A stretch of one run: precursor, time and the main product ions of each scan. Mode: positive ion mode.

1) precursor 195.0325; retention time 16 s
strong (>30%): 195.0325 192.9800
medium (5-30%): 113.0186 107.0863 89.0608

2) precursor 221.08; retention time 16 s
strong (>30%): 91.0580 73.0476

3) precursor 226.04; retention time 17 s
strong (>30%): 226.0433
weak (<5%): 204.8511 120.0553 110.8649

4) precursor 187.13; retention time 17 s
strong (>30%): 88.0222
medium (5-30%): 187.1267 83.0862
weak (<5%): 131.0858

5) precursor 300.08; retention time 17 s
strong (>30%): 286.0282
medium (5-30%): 290.0648 284.0512 269.9963 222.9944 193.7770 91.0580

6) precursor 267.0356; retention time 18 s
strong (>30%): 229.0017 91.0578 73.0476
medium (5-30%): 265.0198 258.2619 252.9848 127.8973 82.0074

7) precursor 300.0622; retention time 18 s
strong (>30%): 300.0629 286.0285
medium (5-30%): 269.9967 116.0068 93.8762

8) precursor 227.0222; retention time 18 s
strong (>30%): 93.0704 85.1020 83.0863 71.0863 69.0706 57.0707
medium (5-30%): 212.0316 100.9851

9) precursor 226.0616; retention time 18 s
strong (>30%): 74.0543 63.0467

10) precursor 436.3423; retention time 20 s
strong (>30%): 149.0233
medium (5-30%): 71.0863 57.0707
weak (<5%): 167.0335

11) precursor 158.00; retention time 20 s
strong (>30%): 125.0027 106.9923
medium (5-30%): 97.0080 78.9976
weak (<5%): 111.9686

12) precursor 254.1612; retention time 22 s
strong (>30%): 254.1608 195.1126
medium (5-30%): 194.1286 167.1177
weak (<5%): 237.1342 70.0658

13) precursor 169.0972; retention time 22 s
strong (>30%): 169.0970 70.0658
medium (5-30%): 141.1021 98.0604
weak (<5%): 152.0706 151.0861 96.0813 72.0451

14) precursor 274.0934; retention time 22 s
strong (>30%): 274.0930 136.0617
medium (5-30%): 256.0824

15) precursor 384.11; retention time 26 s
strong (>30%): 252.0723
medium (5-30%): 234.0619 206.0670 188.0565 162.0772 136.0616 70.0658
weak (<5%): 192.0511

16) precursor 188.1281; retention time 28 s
strong (>30%): 111.0807
medium (5-30%): 129.0911 128.1070 110.0967 93.0704 60.0452
weak (<5%): 167.0552 146.1175 86.0970 70.0658 67.0549

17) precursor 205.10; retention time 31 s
strong (>30%): 188.0704 146.0599
medium (5-30%): 159.0915 144.0807 118.0652
weak (<5%): 170.0598 132.0808

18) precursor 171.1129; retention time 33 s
strong (>30%): 171.1126 126.0914 98.0968 72.0815
medium (5-30%): 153.0545 143.1178 139.0388 129.1023 111.0443 111.0080 100.0760 97.0653 95.0495 89.0715 86.0970 83.0861 83.0498 72.0451 69.0706
weak (<5%): 125.0599 114.0916 84.0814 69.0342 55.0550

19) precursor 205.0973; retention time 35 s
strong (>30%): 188.0705 146.0600
medium (5-30%): 170.0599 159.0916 144.0807 118.0653
weak (<5%): 132.0808

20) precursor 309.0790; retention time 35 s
strong (>30%): 291.0682
medium (5-30%): 276.0447 169.0317 154.0082
weak (<5%): 123.0443 86.0970 70.0658

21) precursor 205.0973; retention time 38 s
strong (>30%): 188.0705 146.0600
medium (5-30%): 159.0916 144.0807 118.0653
weak (<5%): 170.0600 132.0808

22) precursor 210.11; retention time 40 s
strong (>30%): 192.1016 192.0654
medium (5-30%): 210.1122 163.0753 152.0705 139.0389 136.0756
weak (<5%): 168.1017 167.1066 167.0702 165.0909 164.0704 126.0914 109.0651 96.0813 84.0814

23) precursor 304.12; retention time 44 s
strong (>30%): 258.1125 119.0732
medium (5-30%): 167.0855 120.0810
weak (<5%): 304.1185 240.1021 212.1071 195.0805 170.0965 131.0493 91.0547

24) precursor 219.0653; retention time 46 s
strong (>30%): 135.0442
medium (5-30%): 219.0652 191.0703 107.0496 85.0291
weak (<5%): 179.0339 177.0547 161.0235

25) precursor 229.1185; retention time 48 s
strong (>30%): 211.1077 141.1023 116.0709 86.0971
medium (5-30%): 169.0971 113.1077 113.0349 85.0403 70.0659 69.0707
weak (<5%): 96.0812

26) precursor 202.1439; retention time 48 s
strong (>30%): 113.0601 90.0919 73.0655
medium (5-30%): 202.1434 184.1332 112.0760 95.0497 85.0655 72.0815 71.0500 67.0550 55.0551
weak (<5%): 184.0426 166.0319 139.0392 98.0607

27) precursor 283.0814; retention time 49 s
strong (>30%): 205.0496 187.0390 177.0546 163.0390 161.0233 139.0390 135.0441
medium (5-30%): 247.0600 219.0651 207.0289 191.0701 191.0336 189.0181 179.0339 159.0444 127.0392 107.0496 85.0290
weak (<5%): 265.0698 155.0340 111.0444 109.0288

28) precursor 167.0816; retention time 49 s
strong (>30%): 167.0816 149.0710 121.0763
medium (5-30%): 122.0841
weak (<5%): 139.0390 123.0920 111.0266

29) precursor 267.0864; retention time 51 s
strong (>30%): 267.0862 139.0390
medium (5-30%): 231.0652 203.0702 191.0337 189.0546 171.0439 165.0546 147.0441 127.0391 123.0442 111.0444 85.0290
weak (<5%): 207.0656 179.0706 137.0597 119.0492 97.0289

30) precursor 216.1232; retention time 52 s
strong (>30%): 113.0601 104.0710 95.0496 87.0447 86.0607
medium (5-30%): 198.1125 180.1019 156.1019 138.0913 130.0499 112.0760 85.0655 71.0499 67.0550
weak (<5%): 86.0971

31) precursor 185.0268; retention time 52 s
strong (>30%): 167.0161 109.0288
medium (5-30%): 167.0703 139.0389 139.0218 113.0060 111.0267 81.0342
weak (<5%): 185.0263 117.9799 110.0366 85.0291

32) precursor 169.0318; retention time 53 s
strong (>30%): 169.0318 151.0213 125.0599 123.0265 79.0549
medium (5-30%): 141.0369 135.0441 124.0521 123.0442 113.0423 111.0443 109.0652 108.0574 107.0495 98.0240 95.0495 85.0112 81.0705 72.0815 70.0659
weak (<5%): 127.0392 99.0268 97.0113 95.0860 93.0342 59.9673

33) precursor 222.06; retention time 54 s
strong (>30%): 222.0582 204.0478 171.0678
weak (<5%): 176.0530

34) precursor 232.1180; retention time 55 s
strong (>30%): 120.0657 113.0600 102.0554
medium (5-30%): 95.0496 87.0446 85.0654 71.0498 67.0549 56.0503
weak (<5%): 148.0601 130.0498 128.0707 57.0707

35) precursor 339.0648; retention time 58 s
strong (>30%): 293.0766
medium (5-30%): 249.0869 211.1053 155.0451 111.0556

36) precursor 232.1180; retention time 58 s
strong (>30%): 120.0657 113.0600 102.0554
medium (5-30%): 95.0496 87.0446 85.0655 71.0498 67.0550
weak (<5%): 128.0707 56.0503

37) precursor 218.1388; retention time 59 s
strong (>30%): 200.0704 145.0842 113.0600 106.0866 88.0762
medium (5-30%): 144.0807 128.0709 95.0496 86.0969 85.0654 73.0655 71.0736 71.0499 70.0658 67.0550 55.0550

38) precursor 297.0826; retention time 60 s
strong (>30%): 283.0302 181.0494
medium (5-30%): 281.0508 266.9989 225.0427 219.0649 163.0388 91.0579 73.0475 70.0659
weak (<5%): 265.0193 139.0392 84.0813 71.0500 57.0343

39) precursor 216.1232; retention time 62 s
strong (>30%): 113.0600 86.0606
medium (5-30%): 128.0707 104.0710 95.0496 71.0499 67.0550
weak (<5%): 216.1229 198.1127 170.0793 86.0970 85.0653

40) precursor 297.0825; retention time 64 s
strong (>30%): 283.0303 181.0495
medium (5-30%): 281.0511 266.9989 163.0389 91.0581 70.0658 57.0343
weak (<5%): 265.0196 225.0429 219.0650 139.0392 120.0811 84.0815 73.0476

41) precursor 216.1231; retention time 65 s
strong (>30%): 113.0601 86.0607
medium (5-30%): 198.1125 128.0707 104.0711 95.0497 85.0655 71.0499 67.0550
weak (<5%): 216.1231 170.0797

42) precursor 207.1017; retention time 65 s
strong (>30%): 207.1016 189.0910 161.0961 151.0391
medium (5-30%): 147.0441 133.0650 109.1016 107.0496 101.0602 99.0810 93.0705 81.0706
weak (<5%): 173.1075 163.1119 147.0804 135.1170 133.1013 107.0859 97.1017 79.0549 67.0550

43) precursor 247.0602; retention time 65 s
strong (>30%): 187.0390 135.0442
medium (5-30%): 207.0289 205.0496 191.0339 189.0183 179.0339 177.0546 163.0390 161.0233 159.0441 131.0493 107.0496 91.0548 85.0291
weak (<5%): 247.0600 219.0653 191.0703 133.0285 105.0340 79.0549

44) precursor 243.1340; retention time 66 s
strong (>30%): 197.1285 86.0971 84.0451
medium (5-30%): 141.0659 129.0660 113.0601 86.0607 70.0659 69.0707
weak (<5%): 225.1234 169.1334 128.0707 116.0708

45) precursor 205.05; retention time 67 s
strong (>30%): 205.0497 187.0391
medium (5-30%): 163.0390 159.0441 135.0442

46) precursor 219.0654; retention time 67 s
strong (>30%): 219.0653 135.0442 107.0496
medium (5-30%): 191.0704 191.0339 179.0340 177.0547 163.0754 161.0234 159.0442 85.0291 79.0549
weak (<5%): 151.0392 149.0598 133.0285

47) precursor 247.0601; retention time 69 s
strong (>30%): 187.0390 161.0233 135.0442 107.0496
medium (5-30%): 207.0288 205.0497 191.0701 191.0339 189.0181 179.0339 177.0546 163.0390 159.0441 133.0285 91.0548 85.0291 79.0549
weak (<5%): 247.0601 131.0492 105.0340

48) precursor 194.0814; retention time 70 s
strong (>30%): 166.0863 136.0758 108.0449 87.0447
medium (5-30%): 164.0707 148.0757 135.0443 120.0811 80.0502
weak (<5%): 194.0812 141.9706

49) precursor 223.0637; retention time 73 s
strong (>30%): 177.0740 131.0687
medium (5-30%): 223.0626 209.0108 207.0318 176.0709 159.0635 149.0792 148.0756 147.0440 130.0652 91.0580 73.0475
weak (<5%): 163.0752 158.0603 153.0547 133.0479 86.0968

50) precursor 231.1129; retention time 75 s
strong (>30%): 188.0705 158.0964
medium (5-30%): 214.0862 168.0807 154.0650 146.0600 144.0809 130.0652 74.0244
weak (<5%): 231.1123 157.0886 101.0601

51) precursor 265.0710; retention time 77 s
strong (>30%): 265.0710 205.0499 187.0393 163.0391 161.0235 139.0393 135.0443
medium (5-30%): 247.0600 219.0651 207.0291 191.0707 191.0341 189.0182 179.0342 177.0550 159.0445 127.0392 111.0444 109.0290 107.0498 85.0292
weak (<5%): 165.0549 93.0341 91.0549 79.0551

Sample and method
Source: Penicillium sp.
Instrument: Q-Exactive Plus
Preparation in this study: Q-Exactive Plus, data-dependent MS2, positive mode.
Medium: potato dextrose broth, SPE-depleted
Method: Q-Exactive Plus, ddMS2, positive mode
Dataset: Penicillium sp SPE DepletedMedia
MassIVE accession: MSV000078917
